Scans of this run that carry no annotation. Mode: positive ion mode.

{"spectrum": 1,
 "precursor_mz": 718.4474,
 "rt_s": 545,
 "mz_values": [718.4468, 377.3024, 659.4487, 715.4384, 658.4305, 546.3006, 374.1579, 606.3262, 445.2952, 378.3034, 598.4062, 277.2034, 363.2864, 544.2970, 107.0587, 537.4457, 119.0893, 356.1857, 378.3368, 204.1483, 656.4331, 683.5061, 208.0979, 699.3804, 339.1668, 377.2415, 521.2944, 87.0519],
 "intensity_values": [999, 205, 149, 146, 140, 137, 125, 115, 110, 107, 107, 102, 102, 101, 97, 97, 89, 87, 87, 85, 85, 85, 83, 83, 81, 81, 81, 78]}

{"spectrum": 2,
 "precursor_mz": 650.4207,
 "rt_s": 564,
 "mz_values": [650.4197, 590.4030, 647.4371, 456.2943, 568.4133, 478.2717, 591.4054, 326.1567, 324.1800, 344.1641, 396.2861, 592.3834, 457.2937, 182.0811, 357.1953, 284.1500, 333.2003, 346.2873, 175.1346, 257.0829, 137.0556, 164.1128, 569.4178, 379.2479, 454.2406, 214.1136, 530.3491, 183.0667],
 "intensity_values": [999, 919, 466, 464, 392, 376, 368, 326, 302, 286, 225, 225, 217, 212, 207, 204, 193, 191, 183, 180, 178, 178, 175, 172, 172, 170, 167, 159]}

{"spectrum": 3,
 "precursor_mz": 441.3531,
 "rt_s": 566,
 "mz_values": [441.3549, 109.1086, 87.0556, 264.2363, 343.3014, 166.1026, 375.0403, 267.1718, 438.5049, 438.8046, 439.2586, 183.1528, 158.9669, 382.3008, 211.2063, 217.1962, 100.0811, 181.0980, 273.1902, 286.2246, 403.3413, 150.0654, 252.2771, 439.3169, 315.1531, 177.1739, 313.2680, 341.2639],
 "intensity_values": [999, 238, 168, 125, 125, 123, 114, 98, 97, 89, 89, 87, 85, 85, 81, 81, 79, 79, 79, 79, 78, 74, 70, 68, 64, 59, 59, 57]}

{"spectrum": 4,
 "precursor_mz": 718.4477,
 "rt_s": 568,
 "mz_values": [718.4425, 716.4437, 184.0779, 606.3223, 658.4288, 334.1661, 186.1078, 631.1954, 407.3518, 291.2271, 657.4016, 716.3819, 715.4488, 385.2256, 660.4427, 416.7087, 266.1723, 350.1569, 383.0983, 494.3726, 306.1669, 388.9291, 403.2139, 421.2210, 275.2775, 335.2648, 233.1806, 382.2972],
 "intensity_values": [999, 263, 193, 182, 168, 153, 140, 140, 131, 129, 129, 123, 119, 117, 115, 114, 112, 112, 112, 112, 110, 110, 110, 108, 106, 106, 104, 104]}

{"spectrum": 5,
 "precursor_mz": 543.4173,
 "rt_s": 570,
 "mz_values": [543.4172, 370.2560, 256.2652, 258.1367, 128.0766, 211.0590, 376.6512, 482.4462, 184.0605, 263.1646, 541.4578, 335.2391, 240.1973, 90.9708, 134.1025, 189.0560, 263.1292, 301.1302, 218.1582, 225.0765, 273.1508, 243.0833, 511.4720, 281.1624, 389.2543, 209.0417, 325.2691, 377.2648],
 "intensity_values": [999, 269, 234, 222, 154, 149, 149, 145, 142, 142, 142, 138, 136, 134, 134, 134, 134, 134, 129, 129, 129, 127, 127, 125, 125, 122, 120, 120]}

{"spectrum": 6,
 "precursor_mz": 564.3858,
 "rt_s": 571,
 "mz_values": [564.3837, 392.2332, 504.3670, 561.3166, 452.2647, 258.1343, 483.3809, 370.2666, 562.4442, 453.2765, 220.1355, 211.0762, 128.0777, 169.0306, 249.1484, 280.1150, 505.3655, 562.3309, 145.0914, 299.3063, 292.1910, 451.2207, 310.3102, 227.0519, 237.1937, 311.1324, 385.2641, 505.4431],
 "intensity_values": [999, 953, 397, 294, 280, 265, 251, 248, 231, 225, 223, 211, 197, 197, 197, 188, 188, 188, 185, 185, 180, 180, 177, 174, 174, 174, 174, 174]}

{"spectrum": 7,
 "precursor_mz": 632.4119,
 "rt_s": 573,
 "mz_values": [632.4149, 308.1496, 572.3989, 573.3925, 630.4077, 91.0618, 293.1713, 242.1203, 266.1405, 570.3807, 575.3531, 288.1211, 138.9166, 305.1657, 299.0572, 268.2972, 182.0918, 354.2224, 362.1904, 264.1587, 410.3458, 613.2651, 246.1504, 364.1985, 91.9344, 291.1436, 344.1969, 290.1509],
 "intensity_values": [999, 445, 216, 165, 165, 155, 141, 133, 128, 115, 110, 109, 100, 100, 86, 80, 78, 78, 77, 76, 76, 76, 75, 75, 73, 71, 71, 70]}

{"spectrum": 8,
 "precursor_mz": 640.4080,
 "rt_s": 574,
 "mz_values": [640.4047, 87.0537, 211.1012, 637.4004, 203.1285, 638.4000, 200.1211, 410.2934, 132.1142, 221.1394, 261.1851, 197.1180, 417.3253, 123.1204, 221.1660, 316.2143, 278.1307, 349.2566, 171.0498, 229.1414, 298.1572, 387.1714, 409.2271, 145.0902, 400.2651, 497.1161, 510.4249, 177.1157],
 "intensity_values": [999, 439, 422, 371, 359, 342, 335, 189, 177, 175, 170, 162, 160, 158, 158, 158, 153, 153, 150, 148, 148, 145, 145, 143, 143, 143, 143, 141]}

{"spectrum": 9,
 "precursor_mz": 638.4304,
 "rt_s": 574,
 "mz_values": [211.0982, 87.0514, 258.1613, 636.4095, 203.1305, 200.1225, 117.0965, 635.4246, 429.2754, 578.3959, 297.1427, 193.1004, 141.0779, 399.2413, 362.3192, 155.1060, 233.9567, 635.3723, 569.1537, 165.0666, 224.1261, 582.4234, 293.1432, 120.8658, 312.1852, 405.2317, 407.3072, 573.3585],
 "intensity_values": [999, 635, 501, 493, 469, 433, 420, 384, 332, 327, 324, 312, 303, 299, 295, 291, 291, 291, 283, 279, 279, 275, 271, 255, 255, 251, 251, 247]}

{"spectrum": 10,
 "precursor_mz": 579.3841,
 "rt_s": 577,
 "mz_values": [579.3837, 577.3682, 467.2561, 302.1519, 155.0066, 239.1385, 465.2454, 577.4686, 168.0732, 202.8721, 123.0476, 170.0581, 261.1946, 211.0618, 87.0555, 215.1357, 469.2543, 519.4100, 199.0876, 372.3502, 384.3516, 489.3153, 383.2378, 453.2285, 353.1158, 290.1388, 406.2607, 519.1292],
 "intensity_values": [999, 691, 235, 228, 225, 225, 225, 225, 209, 209, 206, 206, 206, 202, 199, 196, 196, 196, 190, 190, 190, 190, 183, 183, 180, 177, 177, 177]}

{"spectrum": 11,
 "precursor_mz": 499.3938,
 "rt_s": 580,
 "mz_values": [499.3908, 496.2258, 401.2243, 95.0937, 257.9155, 301.9656, 87.0537, 402.3679, 109.1127, 123.0852, 173.1254, 93.0776, 427.3543, 455.3430, 137.0115, 184.0740, 361.2985, 333.0045, 251.0882, 242.8439, 109.0733, 245.1704, 422.7193, 124.0884, 138.0582, 164.9211, 184.8922, 312.3223],
 "intensity_values": [999, 123, 114, 112, 109, 109, 107, 107, 105, 105, 105, 101, 100, 100, 98, 98, 96, 87, 83, 81, 80, 80, 80, 78, 78, 78, 78, 78]}

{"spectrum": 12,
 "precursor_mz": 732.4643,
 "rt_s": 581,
 "mz_values": [732.4619, 184.0808, 672.4430, 673.4528, 306.1721, 560.3174, 730.4427, 288.1612, 307.1702, 577.3400, 728.5277, 359.8755, 203.1290, 447.3362, 324.1337, 590.5490, 346.7907, 440.2716, 405.2253, 566.3547, 729.5051, 324.1769, 366.2157, 95.0942, 353.2393, 674.4709, 223.1125, 263.1485],
 "intensity_values": [999, 329, 291, 201, 184, 150, 138, 124, 123, 105, 105, 103, 101, 97, 90, 88, 87, 87, 85, 85, 84, 83, 83, 81, 81, 81, 80, 80]}

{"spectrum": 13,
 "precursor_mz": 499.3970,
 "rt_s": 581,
 "mz_values": [499.3953, 497.3466, 121.0757, 340.8235, 333.1642, 457.1731, 202.1311, 203.1838, 445.3188, 238.0978, 432.3948, 271.1276, 497.5463, 185.0759, 396.2547, 229.1354, 296.2041, 350.9789, 237.0714, 361.0076, 399.2756, 312.2310, 424.1919, 171.1070, 241.1594, 273.0359, 496.3659, 497.3158],
 "intensity_values": [999, 104, 95, 87, 83, 82, 80, 79, 78, 77, 77, 75, 74, 70, 70, 69, 69, 67, 65, 64, 64, 63, 61, 60, 59, 59, 59, 59]}

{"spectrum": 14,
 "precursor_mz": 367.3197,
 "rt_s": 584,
 "mz_values": [324.3235, 183.1968, 337.3349, 324.3607, 121.1037, 184.1979, 185.1569, 183.0639, 247.8292, 291.7527, 348.1318, 111.0479, 126.1091, 186.0722, 297.1385, 201.1572, 196.1062, 345.2412, 212.1576, 325.3047, 166.1639, 325.3298, 202.0858, 319.2242, 341.3372, 153.1343, 365.2346, 298.8027],
 "intensity_values": [999, 143, 139, 137, 127, 125, 125, 121, 115, 115, 111, 109, 107, 107, 105, 100, 88, 84, 80, 80, 76, 76, 74, 68, 68, 62, 62, 56]}

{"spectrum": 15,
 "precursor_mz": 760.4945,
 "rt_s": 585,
 "mz_values": [760.4932, 184.0779, 758.4827, 757.4992, 618.5895, 700.4875, 701.6212, 406.2567, 423.2259, 758.0313, 758.0129, 203.0732, 472.0963, 251.1227, 444.2678, 305.1968, 362.3494, 505.4340, 676.5098, 139.0829, 198.2330, 319.1359, 387.4716, 348.1949, 389.2737, 429.2804, 117.0998, 331.1677],
 "intensity_values": [999, 471, 285, 219, 164, 154, 142, 133, 132, 129, 101, 99, 98, 94, 94, 92, 92, 91, 89, 85, 85, 85, 85, 83, 83, 83, 82, 82]}

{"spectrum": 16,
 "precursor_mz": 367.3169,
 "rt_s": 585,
 "mz_values": [324.3227, 161.1041, 184.1925, 331.1929, 215.0540, 223.1717, 240.2309, 249.2205, 157.0877, 322.3036, 161.0788, 183.1957, 349.3186, 197.1267, 157.1051, 229.7916, 251.0816, 83.0923, 97.1108, 172.0702, 189.1733, 288.2457, 229.0449, 295.1715, 115.9669, 160.1191, 278.7641, 135.0639],
 "intensity_values": [999, 409, 403, 386, 363, 346, 346, 346, 312, 312, 307, 307, 307, 295, 284, 284, 278, 272, 255, 244, 244, 244, 238, 238, 233, 227, 199, 176]}

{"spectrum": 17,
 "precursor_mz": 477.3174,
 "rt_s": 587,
 "mz_values": [477.3171, 153.0571, 365.1966, 253.0670, 190.1288, 171.0698, 475.3731, 96.9327, 261.2301, 107.0546, 121.0779, 252.1255, 262.8293, 354.0728, 119.0350, 366.1953, 107.0135, 162.1327, 227.1808, 474.3420, 184.8974, 81.0809, 441.3232, 475.3359, 112.0914, 177.0972, 225.1331, 184.1603],
 "intensity_values": [999, 638, 479, 320, 237, 211, 187, 161, 155, 146, 144, 144, 139, 139, 135, 135, 131, 128, 128, 128, 124, 120, 120, 120, 118, 118, 118, 115]}

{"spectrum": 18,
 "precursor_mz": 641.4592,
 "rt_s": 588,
 "mz_values": [477.3166, 280.1565, 298.1649, 262.1460, 472.2678, 253.1481, 639.4238, 278.1404, 234.1483, 411.2967, 87.0518, 340.1682, 244.1332, 410.2973, 357.1767, 317.1911, 216.1395, 235.1435, 581.4263, 281.1576, 529.3251, 174.1286, 478.3215, 473.2765, 206.1155, 85.0386, 263.1380, 475.1855],
 "intensity_values": [999, 747, 472, 336, 321, 304, 304, 302, 269, 243, 239, 231, 204, 204, 201, 189, 185, 180, 178, 174, 172, 166, 164, 162, 155, 149, 147, 147]}

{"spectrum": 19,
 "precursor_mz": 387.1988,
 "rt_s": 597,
 "mz_values": [149.0286, 107.0916, 149.0686, 385.3615, 146.0121, 184.1251, 127.0506, 212.1113, 305.2454, 150.0434, 150.0264, 385.2658, 161.0991, 167.0388, 276.0988, 341.1887, 342.1916, 233.1819, 241.2117, 283.1455, 151.1924, 221.2162, 324.3268, 313.1482, 239.1600, 294.8096, 136.1241, 171.0887],
 "intensity_values": [999, 104, 98, 85, 84, 84, 80, 76, 73, 71, 70, 69, 65, 65, 61, 60, 60, 59, 56, 55, 54, 53, 51, 49, 45, 43, 40, 40]}

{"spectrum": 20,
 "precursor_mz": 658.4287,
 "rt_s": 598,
 "mz_values": [658.4236, 655.4604, 599.4306, 498.3327, 358.1668, 275.1485, 247.1632, 117.0977, 656.3536, 463.4207, 542.3553, 598.3427, 581.6945, 343.2313, 459.2707, 200.1267, 533.3381, 656.5622, 176.0776, 203.1469, 442.2716, 176.1435, 267.1122, 269.2781, 213.1113, 320.9384, 316.2055, 495.4112],
 "intensity_values": [999, 189, 161, 149, 140, 135, 132, 120, 117, 115, 115, 115, 113, 111, 111, 110, 108, 108, 106, 106, 106, 103, 103, 103, 101, 101, 99, 99]}

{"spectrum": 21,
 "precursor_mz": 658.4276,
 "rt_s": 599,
 "mz_values": [658.4268, 656.4578, 598.4129, 419.3245, 320.2621, 89.0736, 577.4481, 546.3018, 495.2628, 246.1481, 334.1697, 219.0721, 226.8841, 607.3782, 655.4603, 95.0980, 551.3232, 175.1634, 399.1999, 336.1785, 461.3091, 596.3699, 292.1603, 465.3277, 515.1241, 598.4641, 109.1085, 184.8946],
 "intensity_values": [999, 342, 215, 185, 184, 182, 176, 172, 170, 156, 156, 149, 147, 147, 137, 131, 131, 130, 128, 126, 126, 126, 124, 120, 120, 120, 116, 114]}

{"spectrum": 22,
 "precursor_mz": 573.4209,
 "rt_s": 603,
 "mz_values": [573.4233, 461.2943, 248.0863, 331.2379, 177.0898, 427.2965, 462.3036, 241.0693, 283.1356, 124.0108, 155.0713, 465.2424, 213.0823, 247.1050, 350.1747, 407.2376, 105.0833, 173.1515, 195.0665, 255.1266, 249.0904, 361.6875, 544.4960, 165.0025, 205.1889, 212.0853, 504.4960, 203.1270],
 "intensity_values": [999, 273, 199, 176, 168, 134, 125, 122, 119, 117, 116, 113, 108, 108, 108, 97, 96, 96, 96, 93, 91, 91, 91, 90, 90, 90, 90, 88]}

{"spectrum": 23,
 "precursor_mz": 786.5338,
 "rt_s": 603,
 "mz_values": [124.0928, 184.0759, 117.0984, 642.5849, 663.4589, 273.1888, 786.5407, 123.1028, 784.6058, 84.9268, 402.2958, 642.7132, 70.0781, 215.1487, 547.6408, 448.6907, 784.0268, 203.1298, 371.1621, 783.7151, 186.1325, 389.2697, 539.2579, 440.2213, 617.0069, 658.9051, 244.1660, 303.2102],
 "intensity_values": [999, 217, 150, 145, 121, 120, 112, 108, 105, 103, 103, 99, 97, 96, 96, 94, 94, 93, 93, 93, 91, 91, 91, 90, 90, 90, 88, 88]}

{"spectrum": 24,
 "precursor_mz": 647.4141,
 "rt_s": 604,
 "mz_values": [647.4114, 235.1339, 475.2727, 645.4912, 281.1352, 587.4061, 476.2693, 297.2860, 123.0807, 536.3008, 645.2659, 363.2772, 263.1290, 214.9813, 262.1562, 249.0481, 416.0836, 561.3939, 487.3036, 264.2653, 288.1177, 324.1335, 446.7476, 232.9062, 325.1686, 423.1525, 546.3718, 218.1346],
 "intensity_values": [999, 261, 235, 217, 184, 141, 136, 122, 120, 120, 118, 116, 115, 113, 113, 111, 111, 100, 97, 95, 95, 95, 95, 93, 93, 93, 93, 91]}

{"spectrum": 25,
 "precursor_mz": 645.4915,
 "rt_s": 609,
 "mz_values": [645.4907, 583.3835, 477.1114, 481.3150, 278.1408, 476.2955, 263.1332, 465.3314, 607.5095, 216.9180, 241.1193, 442.3470, 481.2684, 352.2163, 315.1108, 345.2082, 448.4173, 191.0921, 200.1268, 304.9748, 198.9755, 397.3040, 172.0861, 312.1573, 205.1008, 177.1501, 216.1400, 269.2521],
 "intensity_values": [999, 169, 135, 133, 130, 130, 128, 126, 122, 120, 114, 114, 110, 106, 104, 104, 104, 102, 102, 102, 100, 100, 98, 98, 96, 94, 94, 94]}

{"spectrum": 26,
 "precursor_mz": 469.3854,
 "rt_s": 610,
 "mz_values": [469.3845, 155.0341, 184.8892, 398.2750, 342.1051, 396.1515, 371.1582, 269.1182, 238.1497, 123.1248, 134.0219, 259.1650, 450.3174, 213.0094, 382.3265, 395.3685, 395.2499, 321.2696, 303.0683, 260.1388, 298.2566, 324.7779, 162.9156, 283.1021, 467.3658, 290.2878, 341.2968, 425.2936],
 "intensity_values": [999, 72, 71, 70, 68, 65, 62, 59, 58, 57, 57, 57, 53, 52, 52, 52, 51, 50, 47, 45, 43, 43, 42, 42, 42, 41, 39, 38]}

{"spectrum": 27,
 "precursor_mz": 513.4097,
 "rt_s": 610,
 "mz_values": [513.4108, 137.1394, 95.0921, 359.1402, 283.2671, 508.1772, 370.2473, 371.1667, 79.0729, 100.9259, 430.9737, 481.4280, 461.5055, 344.1303, 338.0216, 510.3413, 290.2641, 310.8274, 431.3741, 506.5250, 438.1591, 469.3533, 258.1835, 311.1358, 398.6797, 470.3098, 254.2540, 327.9380],
 "intensity_values": [999, 55, 42, 42, 41, 41, 37, 37, 37, 36, 34, 34, 32, 32, 31, 31, 30, 30, 30, 30, 29, 29, 28, 28, 28, 27, 27, 26]}

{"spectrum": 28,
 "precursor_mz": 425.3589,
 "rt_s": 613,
 "mz_values": [425.3584, 253.8834, 132.1120, 188.0324, 273.0325, 169.0358, 242.1945, 345.3447, 195.0916, 272.9175, 174.9873, 111.0878, 122.1102, 140.8301, 423.1688, 224.1350, 171.0030, 169.0074, 324.3361, 385.1744, 214.1718, 364.1453, 423.1402, 423.1997, 182.0837, 266.0909, 300.1719, 157.1077],
 "intensity_values": [999, 47, 44, 37, 36, 34, 32, 32, 31, 31, 31, 30, 30, 30, 29, 25, 25, 24, 24, 24, 23, 23, 23, 23, 22, 21, 21, 21]}

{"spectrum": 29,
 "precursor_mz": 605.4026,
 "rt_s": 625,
 "mz_values": [605.3978, 603.4363, 602.4344, 490.3133, 225.0775, 547.3924, 603.3215, 493.2693, 115.1208, 189.0557, 491.3160, 602.5208, 325.1863, 175.0055, 377.2952, 87.0518, 490.5118, 545.3759, 160.0487, 195.1386, 293.2076, 310.3543, 208.0776, 236.0988, 321.1290, 409.4399, 433.3372, 553.1014],
 "intensity_values": [999, 573, 323, 273, 251, 238, 208, 162, 155, 155, 149, 146, 144, 135, 135, 133, 133, 133, 131, 131, 131, 131, 129, 129, 129, 129, 127, 127]}

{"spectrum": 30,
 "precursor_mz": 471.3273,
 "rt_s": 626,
 "mz_values": [471.3271, 362.2330, 469.3865, 163.1568, 469.3125, 215.0774, 425.3141, 197.0928, 222.1129, 192.0329, 344.2299, 288.2312, 160.1144, 250.1094, 159.1147, 295.1613, 301.1356, 413.3065, 171.1017, 344.2742, 371.1556, 188.1087, 261.2557, 429.3370, 221.0182, 336.1312, 82.9529, 209.1543],
 "intensity_values": [999, 372, 320, 212, 195, 192, 192, 157, 155, 152, 150, 147, 140, 137, 135, 135, 132, 132, 127, 127, 125, 122, 115, 115, 110, 110, 107, 107]}

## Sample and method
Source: Mus musculus
Acquired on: maXis
This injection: sex: female; extract: methanol-water (1:1); genotype: specific pathogen free; health: healthy; method: extraction methanol-water (1:1); C18 positive ESI
Data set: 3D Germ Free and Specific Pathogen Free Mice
